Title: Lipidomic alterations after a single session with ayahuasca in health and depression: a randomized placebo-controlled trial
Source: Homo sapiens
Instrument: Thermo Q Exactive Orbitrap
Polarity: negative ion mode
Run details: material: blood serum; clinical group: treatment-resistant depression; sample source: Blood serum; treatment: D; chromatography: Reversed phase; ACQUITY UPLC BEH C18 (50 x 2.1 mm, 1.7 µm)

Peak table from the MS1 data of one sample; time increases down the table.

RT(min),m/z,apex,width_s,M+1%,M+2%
7.43,178.0443,1.0e5,10,-,-
7.43,473.2792,8.5e4,6,-,-
7.44,417.5482,4.4e5,9,-,-
7.44,471.2817,3.8e5,6,-,-
7.44,453.2883,2.8e5,4,-,-
7.44,592.2808,2.1e5,9,-,-
7.44,282.9713,2.0e5,12,-,-
7.44,531.2841,1.9e5,10,-,-
7.44,207.0121,1.9e5,13,-,-
7.44,246.9944,1.6e5,8,-,-
7.44,620.2974,1.6e5,8,-,-
7.44,508.3562,1.5e5,10,-,-
7.44,341.1963,1.2e5,7,-,-
7.44,483.2627,1.1e5,15,-,-
7.44,431.2291,1.1e5,13,-,-
7.44,280.2365,1.0e5,22,-,-
7.44,104.2074,9.4e4,5,-,-
7.44,382.0291,8.5e4,4,-,-
7.44,165.0409,7.9e4,14,-,-
7.44,122.0248,7.7e4,21,-,-
7.44,437.0241,7.6e4,9,-,-
7.45,538.3486,3.8e5,8,49,-
7.45,241.1443,2.1e5,4,-,-
7.45,183.0330,1.7e5,10,-,-
7.45,613.5407,1.7e5,6,-,-
7.45,594.2788,1.5e5,10,-,-
7.45,168.0302,1.3e5,35,-,-
7.45,229.0446,1.2e5,12,-,-
7.45,243.1600,1.2e5,7,-,-
7.45,241.1809,1.1e5,61,-,-
7.45,330.9472,1.1e5,19,-,-
7.45,294.1792,1.1e5,7,-,-
7.45,555.3023,8.8e4,7,-,-
7.45,243.1964,8.3e4,6,-,-
7.45,245.1396,7.6e4,4,-,-
7.47,417.0972,4.8e5,6,30,-
7.47,417.5560,3.7e5,7,-,-
7.47,400.3065,3.2e5,7,31,-
7.47,445.2562,2.8e5,7,-,-
7.47,641.5724,2.6e5,7,44,-
7.47,140.9730,1.2e5,11,-,-
7.47,187.1340,1.1e5,22,-,-
7.47,131.0614,1.0e5,9,-,-
7.47,477.2893,1.0e5,4,-,-
7.47,142.0121,9.5e4,58,-,-
7.47,387.2025,9.4e4,17,-,-
7.47,255.1240,9.4e4,11,-,-
7.47,104.5830,8.9e4,7,-,-
7.47,343.1768,8.4e4,12,-,-
7.47,377.0042,7.3e4,10,-,-
7.48,104.3319,3.7e5,7,-,-
7.48,689.5570,2.5e5,8,-,-
7.48,126.9050,1.6e5,15,-,-
7.48,203.0299,1.4e5,20,-,-
7.48,331.1400,1.3e5,12,-,-
7.48,479.3233,1.2e5,12,-,-
7.48,430.9916,1.2e5,10,-,-
7.48,418.5512,1.1e5,5,-,-
7.48,487.2887,1.0e5,11,-,-
7.48,285.1711,9.0e4,7,-,-
7.48,497.3154,8.7e4,18,-,-
7.48,104.4571,8.5e4,7,-,-
7.49,491.2446,4.3e5,12,-,-
7.49,619.3003,2.5e5,10,-,-
7.49,312.1722,2.4e5,10,-,-
7.49,417.5415,2.4e5,7,-,-
7.49,474.8543,1.7e5,7,-,-
7.49,239.1287,1.5e5,9,-,-
7.49,382.0133,1.5e5,12,-,-
7.49,279.9180,1.4e5,6,-,-
7.49,201.0769,1.2e5,7,-,-
7.49,203.9827,1.2e5,22,-,-
7.49,185.0277,1.1e5,9,-,-
7.49,375.1664,1.1e5,7,-,-
7.49,126.9872,1.1e5,9,-,-
7.49,136.8630,1.1e5,22,-,-
7.49,225.1132,9.0e4,17,-,-
7.50,215.1290,1.5e5,33,-,-
7.50,227.1291,1.5e5,10,-,-
7.50,430.8353,1.3e5,10,-,-
7.50,434.9323,1.2e5,9,-,-
7.50,356.0108,1.1e5,8,-,-
7.50,113.0609,1.0e5,18,-,-
7.50,301.1657,9.4e4,7,-,-
7.50,139.0231,7.6e4,7,-,-
7.51,541.3226,2.1e5,12,-,-
7.51,134.8651,1.9e5,42,-,-
7.51,510.3283,1.8e5,10,-,-
7.51,173.1183,1.4e5,10,-,-
7.51,467.2860,1.3e5,16,-,-
7.53,250.9816,4.1e5,156,-,-
7.53,141.0117,2.7e5,29,-,-
7.53,125.9001,1.4e5,34,-,-
7.53,431.0293,1.0e5,10,-,-
7.53,259.1188,7.7e4,9,-,-
7.54,163.0401,1.2e5,34,-,-
7.54,224.9929,1.0e5,14,-,-
7.54,302.9990,8.2e4,7,-,-
7.55,217.1081,1.2e5,24,-,-
7.55,173.0455,9.9e4,28,-,-
